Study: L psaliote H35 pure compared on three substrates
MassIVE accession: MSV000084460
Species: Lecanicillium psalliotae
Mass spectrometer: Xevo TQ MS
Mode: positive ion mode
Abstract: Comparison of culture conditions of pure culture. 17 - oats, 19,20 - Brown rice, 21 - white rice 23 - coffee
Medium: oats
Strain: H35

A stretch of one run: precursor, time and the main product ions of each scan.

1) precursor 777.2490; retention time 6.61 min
223.058 16
281.052 46
341.012 26
341.026 25
355.069 100
356.073 21
357.063 16
357.836 13
429.085 22
705.425 15

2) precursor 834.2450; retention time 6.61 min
207.034 18
223.061 16
267.002 18
281.054 32
341.016 31
355.066 100
355.084 25
356.074 34
357.068 14
429.091 15

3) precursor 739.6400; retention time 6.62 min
236.148 15
456.368 30
457.366 5
474.379 100
475.381 28
482.384 19
500.394 31
501.392 9
601.516 9
626.380 5

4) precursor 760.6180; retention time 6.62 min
184.073 56
281.054 20
341.017 11
355.067 50
356.071 24
357.067 9
673.539 100
674.539 50
675.542 9
686.567 12

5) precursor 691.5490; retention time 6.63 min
256.066 1
283.262 1
339.226 1
353.224 1
375.251 1
653.447 1
678.126 1
691.543 100

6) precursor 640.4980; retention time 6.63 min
246.075 51
247.081 10
249.124 11
249.164 15
277.152 13
277.165 22
309.181 15
363.271 24
621.487 23
640.499 100

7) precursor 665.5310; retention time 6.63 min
178.019 1
250.070 1
271.081 2
292.078 3
292.092 1
377.319 7
623.361 1
663.457 1
663.489 1
665.526 100

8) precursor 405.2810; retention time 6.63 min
119.050 66
173.128 52
175.070 54
247.147 62
255.209 53
265.158 79
319.202 55
375.297 81
375.313 56
389.280 100

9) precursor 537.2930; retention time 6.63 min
264.267 100
265.269 38
327.199 56
476.349 38
477.318 96
495.301 37
495.339 51
496.333 55
497.362 58
499.342 91

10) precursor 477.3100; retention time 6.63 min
171.086 10
289.205 8
351.233 9
435.257 9
436.327 15
437.296 100
437.315 64
438.303 63
458.365 12
460.948 11

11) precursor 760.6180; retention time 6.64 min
184.073 30
267.005 7
281.051 24
355.068 40
356.069 10
429.087 8
673.538 100
674.538 40
675.541 8
686.577 9

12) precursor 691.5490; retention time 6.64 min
339.257 1
691.541 100

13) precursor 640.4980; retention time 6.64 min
145.065 11
181.099 11
246.079 35
247.080 9
277.158 32
309.184 14
363.273 50
581.478 15
621.491 17
640.502 100

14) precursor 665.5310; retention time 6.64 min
141.123 3
271.083 3
272.090 3
292.079 28
293.227 3
377.318 26
624.371 3
626.390 3
663.468 3
665.539 100

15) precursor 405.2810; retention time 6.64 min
119.092 26
185.134 36
191.106 29
247.143 40
249.163 29
279.178 37
375.303 28
389.267 29
389.288 37
405.277 100

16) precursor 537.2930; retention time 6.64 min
252.269 20
264.267 45
265.275 10
477.336 61
478.343 14
495.315 46
495.353 11
497.321 100
498.325 28
537.296 12

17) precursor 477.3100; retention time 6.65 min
133.085 100
201.121 69
250.179 63
291.233 58
337.277 54
407.294 82
423.212 78
437.296 85
460.953 96
467.278 73

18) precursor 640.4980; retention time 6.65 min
145.065 46
229.144 30
246.076 100
249.126 50
277.158 82
309.184 32
363.220 32
363.271 50
523.355 32
622.504 42

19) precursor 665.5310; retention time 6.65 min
251.183 6
253.192 6
292.055 2
292.080 35
293.230 2
353.229 3
377.319 40
624.359 2
663.467 6
665.535 100

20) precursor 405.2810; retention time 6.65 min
155.080 39
171.080 40
212.109 42
252.187 38
282.145 43
290.189 60
335.233 40
373.289 83
375.306 100
389.286 62

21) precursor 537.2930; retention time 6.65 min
133.087 5
264.266 16
265.274 5
477.330 11
478.341 4
495.306 5
495.337 5
497.324 100
498.330 27
499.320 8

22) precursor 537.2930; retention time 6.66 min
133.088 4
264.271 14
265.276 12
448.331 4
477.332 9
478.341 4
497.322 100
498.329 40
499.339 4
518.489 3

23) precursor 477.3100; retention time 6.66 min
209.030 47
251.182 57
393.117 56
422.308 44
429.312 38
435.341 53
445.336 55
448.315 49
459.095 100
460.265 40

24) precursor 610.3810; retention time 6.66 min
234.074 52
235.076 7
251.179 13
252.187 5
253.194 10
293.228 14
294.235 4
377.321 100
378.324 32
610.390 21

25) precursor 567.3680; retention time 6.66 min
133.087 100

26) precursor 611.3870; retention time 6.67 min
234.075 52
235.078 9
251.180 14
252.186 9
253.194 11
293.225 13
377.320 100
378.324 38
379.327 6
611.392 14

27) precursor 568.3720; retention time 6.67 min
90.064 71
133.088 78
177.113 72
187.143 62
289.172 70
339.288 87
371.223 90
493.300 91
549.379 65
552.442 100

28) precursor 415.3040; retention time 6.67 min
72.044 8
149.067 17
149.075 34
239.130 8
247.124 14
296.294 11
338.304 100
339.289 8
339.313 17
409.164 9

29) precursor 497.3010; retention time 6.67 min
89.062 44
133.084 34
195.124 16
236.150 100
466.329 39
480.343 29
480.365 62
480.383 47
481.364 40
482.385 26

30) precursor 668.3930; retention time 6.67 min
250.067 55
292.079 59
294.095 35
319.226 15
375.250 30
377.323 100
378.323 28
626.380 31
630.511 45
668.392 21

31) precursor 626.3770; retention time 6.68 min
250.068 100
251.074 11
251.179 12
293.219 8
349.238 16
377.321 86
378.326 29
595.441 10
596.439 7
626.382 48

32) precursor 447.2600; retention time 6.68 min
153.073 13
181.085 13
187.037 100
194.110 19
233.136 18
285.179 16
342.020 38
349.213 14
409.291 20
409.312 16

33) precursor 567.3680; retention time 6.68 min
89.058 100
89.065 37
177.123 28
283.160 34
283.234 41
371.215 34
456.321 28
525.320 32
525.342 57
525.390 31

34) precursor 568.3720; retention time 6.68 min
89.064 46
133.088 100
145.107 70
177.105 64
276.058 48
278.154 42
284.312 57
371.129 43
521.440 80
529.364 48

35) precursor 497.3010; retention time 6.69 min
89.060 46
133.088 47
211.154 22
236.150 99
237.154 28
283.176 26
436.378 18
480.374 100
481.347 31
481.384 48

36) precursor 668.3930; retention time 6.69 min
250.057 14
250.072 32
251.182 14
292.079 47
294.097 28
319.228 16
375.251 28
377.320 100
378.326 45
630.507 92

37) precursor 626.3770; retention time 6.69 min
250.068 100
251.072 13
251.179 7
253.196 9
293.228 10
349.233 17
351.252 12
377.319 81
378.321 20
595.426 6

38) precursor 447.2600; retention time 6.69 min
107.085 4
173.094 8
187.036 5
189.091 6
283.163 4
285.185 25
339.244 5
381.277 4
409.310 100
410.311 9

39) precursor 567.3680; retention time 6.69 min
58.066 52
275.206 61
324.064 45
327.201 88
511.310 61
525.331 100
528.281 46
538.310 84
551.355 42
552.447 46

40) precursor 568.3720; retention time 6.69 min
133.085 76
177.104 60
276.171 66
282.281 100
371.228 67
526.374 60
528.353 63
550.509 71
551.343 65
556.113 92

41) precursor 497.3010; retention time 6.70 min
236.145 100
236.159 27
237.157 17
391.301 21
453.336 35
456.293 23
459.301 18
480.368 87
481.371 39
482.377 23

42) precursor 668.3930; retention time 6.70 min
250.066 14
292.080 16
294.093 17
319.228 13
375.242 10
377.304 9
377.323 20
378.324 15
630.505 100
668.395 6

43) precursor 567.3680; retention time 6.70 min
107.087 63
208.095 60
227.179 59
251.148 56
267.284 54
279.167 61
286.175 74
525.356 72
526.380 100
550.468 72

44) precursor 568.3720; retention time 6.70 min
69.067 28
123.113 42
145.102 48
251.139 52
282.277 47
284.299 38
288.159 40
322.229 40
388.313 42
568.370 100

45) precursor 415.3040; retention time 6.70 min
82.073 18
147.121 22
202.167 16
261.263 28
312.290 20
338.289 19
356.346 34
375.305 19
396.372 100
396.393 21

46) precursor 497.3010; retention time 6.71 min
236.153 54
252.157 22
437.324 39
455.329 19
457.273 100
459.265 24
459.356 18
480.354 44
480.375 57
497.306 65

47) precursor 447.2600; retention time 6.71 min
147.120 4
189.088 6
203.104 4
283.163 3
284.178 3
285.186 18
381.285 3
409.312 100
410.301 5
410.318 6

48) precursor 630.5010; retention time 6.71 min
275.194 1
335.256 1
337.267 2
351.253 1
375.247 4
376.247 1
570.486 4
571.481 1
595.443 2
630.507 100

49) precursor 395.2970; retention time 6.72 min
199.147 15
251.180 39
253.195 17
269.193 21
293.226 29
294.229 14
307.237 16
311.237 59
377.321 100
378.324 37

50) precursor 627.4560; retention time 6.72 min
250.069 40
251.078 5
293.227 5
349.228 7
349.244 4
351.245 10
377.323 23
378.324 9
570.495 4
627.459 100

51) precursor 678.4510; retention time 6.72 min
302.123 41
302.139 100
303.141 28
375.286 20
377.322 60
378.319 20
638.346 45
638.437 76
638.467 26
639.454 19

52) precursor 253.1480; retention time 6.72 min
71.091 42
157.100 100
159.116 53
171.120 31
195.123 28
197.133 76
210.141 34
211.154 38
237.164 55
238.168 29

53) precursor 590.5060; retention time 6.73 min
259.243 27
276.267 100
277.272 42
296.261 10
315.199 13
350.299 23
351.309 8
530.491 39
531.496 9
551.343 12

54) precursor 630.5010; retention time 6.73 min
161.121 2
319.220 3
323.254 2
337.265 5
351.249 2
375.247 3
376.252 2
570.483 5
598.450 2
630.506 100

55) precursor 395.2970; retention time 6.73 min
157.100 69
161.134 41
214.166 48
215.140 56
242.200 47
274.192 47
293.228 82
311.240 91
377.315 100
378.328 62

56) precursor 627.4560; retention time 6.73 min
250.067 70
251.074 11
251.182 8
293.229 9
349.232 10
351.251 26
352.256 10
377.320 47
378.322 22
627.461 100

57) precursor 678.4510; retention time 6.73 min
270.072 39
286.049 79
302.133 100
303.145 88
377.317 78
378.325 43
629.542 58
638.369 47
640.392 35
659.546 64

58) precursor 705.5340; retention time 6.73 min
270.074 64
271.073 8
271.092 2
353.267 2
664.368 10
664.402 38
665.394 21
666.410 6
667.405 3
705.523 100

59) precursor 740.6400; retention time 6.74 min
236.147 26
311.295 32
474.378 100
475.380 88
483.379 14
500.388 29
501.398 37
601.523 44
602.525 15
738.615 72

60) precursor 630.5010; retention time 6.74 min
135.122 7
256.123 7
261.231 11
375.261 11
377.322 21
438.360 7
463.320 12
510.388 11
615.502 7
630.503 100

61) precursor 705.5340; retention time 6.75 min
270.073 100
271.076 15
664.396 90
665.400 40
666.404 10

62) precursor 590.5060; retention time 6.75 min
79.055 26
195.063 29
258.229 16
276.265 100
306.319 18
311.197 21
350.320 23
355.050 17
485.237 30
552.345 17

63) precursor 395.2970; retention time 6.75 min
119.084 90
173.122 46
252.178 63
253.192 53
255.217 47
269.191 55
311.240 100
312.258 49
322.262 47
395.296 72

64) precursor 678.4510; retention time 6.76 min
250.251 19
286.046 100
298.273 30
300.126 20
303.059 23
311.288 89
377.312 26
452.416 30
636.393 20
659.526 21

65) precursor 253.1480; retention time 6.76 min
135.072 29
142.069 24
145.106 21
158.104 35
175.069 28
185.135 30
198.127 26
210.139 23
211.143 18
237.167 100

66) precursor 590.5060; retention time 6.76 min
69.073 28
185.098 39
213.063 44
257.063 35
297.164 28
313.268 55
317.171 63
317.188 100
551.087 52
557.405 28

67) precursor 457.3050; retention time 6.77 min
283.175 14
301.179 43
407.292 14
414.382 32
415.316 34
415.385 100
416.318 16
416.398 17
425.304 66
426.294 10

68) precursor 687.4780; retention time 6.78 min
248.092 100
249.092 8
253.098 4
254.100 45
395.333 4
642.411 35
643.436 4
644.428 6
648.410 12
648.441 13

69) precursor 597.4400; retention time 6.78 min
301.215 2
319.158 2
319.226 3
541.459 1
579.435 58
579.484 2
580.442 16
581.436 3
581.459 2
597.448 100

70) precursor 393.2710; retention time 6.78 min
107.089 12
163.152 11
199.106 7
227.143 17
228.147 34
229.156 7
267.171 63
268.177 100
269.180 8
281.186 8

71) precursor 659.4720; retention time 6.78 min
95.089 1
251.175 1
341.211 1
358.299 1
377.266 1
377.332 1
378.305 1
599.451 1
657.506 1
659.470 100

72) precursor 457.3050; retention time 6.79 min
123.083 5
377.325 6
397.372 9
414.379 15
415.316 70
415.383 100
416.317 27
416.396 16
425.297 21
448.897 6

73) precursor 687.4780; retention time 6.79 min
248.093 61
249.095 8
253.097 13
254.098 100
272.083 7
642.410 25
648.376 8
648.420 70
649.423 16
687.473 8

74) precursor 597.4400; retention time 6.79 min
301.216 3
302.211 1
319.224 13
320.228 3
579.439 70
580.441 28
581.446 5
597.449 100

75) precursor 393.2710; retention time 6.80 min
122.100 17
173.135 22
199.145 18
211.151 13
228.137 22
266.164 24
267.175 50
268.178 100
282.193 19
308.210 19

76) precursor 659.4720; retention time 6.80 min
187.073 2
232.095 9
377.323 3
378.324 5
381.253 3
459.279 3
500.385 2
599.444 2
599.477 2
659.479 100

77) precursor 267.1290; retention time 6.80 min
91.055 54
181.094 42
189.115 45
197.131 36
198.030 45
212.150 38
224.053 100
250.165 50
253.000 41
253.193 60

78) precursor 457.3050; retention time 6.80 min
397.359 8
414.376 31
415.297 6
415.323 20
415.382 100
416.327 9
416.384 13
428.360 5

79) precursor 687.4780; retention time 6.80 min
248.090 100
249.094 17
254.099 75
395.320 6
642.403 15
642.441 12
643.423 26
648.420 51
649.434 30
687.471 24

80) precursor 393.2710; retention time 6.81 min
213.163 67
265.186 52
267.176 72
268.176 100
269.192 63
293.229 30
365.274 43
374.293 44
375.316 34
377.320 55

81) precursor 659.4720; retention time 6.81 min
321.238 15
381.259 100
382.265 36
599.460 49
600.467 14
601.475 8
641.477 28
642.469 8

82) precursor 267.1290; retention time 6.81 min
107.068 40
180.089 28
187.107 27
193.086 66
197.044 28
210.027 65
238.141 36
249.161 100
249.180 43
250.158 39

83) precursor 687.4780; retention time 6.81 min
238.167 10
248.091 100
249.094 8
254.099 32
377.323 8
395.338 11
642.409 25
648.420 41
649.418 21
687.470 29

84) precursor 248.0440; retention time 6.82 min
124.087 100
125.090 7
191.001 14
192.978 10
195.116 7
206.041 7
207.032 54
208.033 7
209.135 9
232.125 8

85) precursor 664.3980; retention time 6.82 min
197.137 5
270.074 100
271.066 6
271.079 13
282.277 5
313.284 4
353.266 10
377.323 8
410.296 4
664.401 35

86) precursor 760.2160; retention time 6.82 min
207.032 14
223.063 16
267.000 22
281.051 54
341.017 15
355.069 100
356.071 33
357.066 17
371.100 13
429.088 18

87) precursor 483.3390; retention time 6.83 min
89.062 48
133.086 100
177.111 35
268.170 14
283.178 78
293.150 14
443.276 14
445.321 21
445.361 18
468.313 22

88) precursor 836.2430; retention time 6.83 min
207.030 14
266.999 27
281.052 48
282.053 17
283.048 16
341.017 22
342.018 18
355.069 100
356.068 56
357.068 38

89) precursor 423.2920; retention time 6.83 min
111.079 17
121.102 16
229.195 17
297.179 18
298.192 17
333.263 16
365.280 44
391.296 100
393.299 25
407.287 23

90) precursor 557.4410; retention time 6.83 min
279.233 20
283.202 28
372.323 21
373.320 21
435.350 20
438.346 21
519.303 32
521.434 27
539.452 100
540.456 32

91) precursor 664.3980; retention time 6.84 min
270.073 100
271.079 12
282.282 5
300.290 5
353.265 9
377.317 3
406.254 3
410.291 4
648.624 5
664.402 26

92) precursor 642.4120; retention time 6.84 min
248.091 100
249.094 16
266.100 3
365.286 2
377.321 6
642.419 7

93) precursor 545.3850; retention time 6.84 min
505.329 5
507.344 100
508.338 2

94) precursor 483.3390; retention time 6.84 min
85.067 19
89.060 63
133.086 61
134.090 17
178.114 14
195.124 24
283.173 100
414.303 16
443.269 86
445.311 39

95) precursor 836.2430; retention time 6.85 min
266.998 21
281.050 43
282.055 20
283.051 22
341.019 28
342.015 31
355.069 100
356.070 72
357.069 48
429.090 23

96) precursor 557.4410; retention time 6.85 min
95.088 81
119.085 93
146.075 100
278.216 75
403.288 78
447.349 77
469.356 87
516.352 74
521.433 74
539.439 98

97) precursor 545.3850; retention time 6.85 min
416.006 2
443.269 6
499.339 5
505.336 8
506.340 2
507.345 100
527.494 2

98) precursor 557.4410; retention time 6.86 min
180.084 90
262.267 32
277.217 59
279.232 34
280.185 59
282.275 62
298.151 48
377.330 68
525.369 57
539.436 100

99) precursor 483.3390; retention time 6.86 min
89.058 51
133.087 51
134.091 17
283.176 60
293.192 10
326.964 11
387.196 12
443.269 100
444.265 15
445.312 17

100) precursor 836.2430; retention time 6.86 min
207.031 22
223.071 21
281.051 72
282.049 29
283.043 40
341.018 35
355.069 100
356.070 79
357.072 61
430.087 21

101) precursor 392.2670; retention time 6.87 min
163.147 8
173.096 8
227.143 27
266.166 30
267.174 100
268.177 21
281.191 10
307.206 8
321.221 14
373.290 9

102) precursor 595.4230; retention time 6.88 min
301.210 5
317.209 13
318.212 2
319.225 18
320.229 2
513.367 1
513.384 1
579.433 1
595.431 100

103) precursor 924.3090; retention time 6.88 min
207.034 11
266.997 16
281.050 35
341.016 65
355.068 100
356.072 27
357.066 27
371.100 14
429.089 29
430.082 10

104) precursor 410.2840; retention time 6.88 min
136.120 25
163.137 19
267.166 42
268.179 29
301.278 23
391.295 100
392.284 26
392.307 43
393.307 64
395.364 21

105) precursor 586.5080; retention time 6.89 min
279.235 4
306.279 100
307.280 17
308.294 5
311.261 5
324.279 13
324.293 14
325.286 5
326.295 4
568.513 7

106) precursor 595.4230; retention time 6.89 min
301.214 7
302.213 1
317.207 20
318.215 2
319.223 20
320.223 6
513.366 2
515.363 2
579.440 1
595.431 100

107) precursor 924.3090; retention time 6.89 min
267.000 21
281.051 50
341.018 65
342.018 15
355.067 100
356.071 45
357.067 20
371.100 29
429.089 25
430.077 9

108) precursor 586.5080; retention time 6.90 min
208.101 10
209.097 7
279.228 6
304.264 9
306.280 100
307.279 40
308.294 8
324.290 33
325.298 10
372.237 4

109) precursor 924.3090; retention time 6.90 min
266.998 12
281.051 22
341.018 37
342.023 8
355.069 100
356.069 25
357.067 13
371.098 11
429.089 23
431.089 10

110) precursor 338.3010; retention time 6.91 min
110.100 5
183.113 8
281.049 16
282.051 9
291.205 5
297.072 11
301.075 100
321.315 9
323.098 7
323.239 8

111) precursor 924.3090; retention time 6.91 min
266.997 22
281.052 29
341.019 42
342.017 10
355.069 100
356.069 30
357.069 11
371.107 9
429.088 27
430.087 13

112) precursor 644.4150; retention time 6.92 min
136.062 55
137.064 4
251.179 10
253.195 7
268.104 98
269.106 16
293.226 12
377.320 100
378.324 31
644.416 10

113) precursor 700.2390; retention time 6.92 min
266.998 22
281.052 45
282.053 14
341.016 42
355.070 100
356.071 32
357.067 15
371.101 12
429.088 16
639.494 11

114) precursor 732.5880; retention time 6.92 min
236.147 9
452.333 20
453.339 10
470.347 100
471.349 24
480.365 19
481.368 7
498.377 53
499.379 13

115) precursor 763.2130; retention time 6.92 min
266.999 32
281.049 39
282.052 23
283.045 29
341.016 30
343.013 27
355.070 100
356.069 59
357.068 100
358.068 36

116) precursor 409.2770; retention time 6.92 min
125.135 51
227.194 37
239.183 41
265.153 59
284.177 42
324.253 55
350.291 44
376.309 100
391.296 69
392.304 42

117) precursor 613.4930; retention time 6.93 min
131.082 3
133.081 4
234.063 4
239.084 6
240.064 3
335.217 7
335.278 31
336.272 4
337.271 4
613.497 100

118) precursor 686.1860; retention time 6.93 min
207.031 21
223.062 17
266.997 22
281.049 62
341.018 16
355.071 100
356.068 25
357.065 12
429.089 21
430.088 9
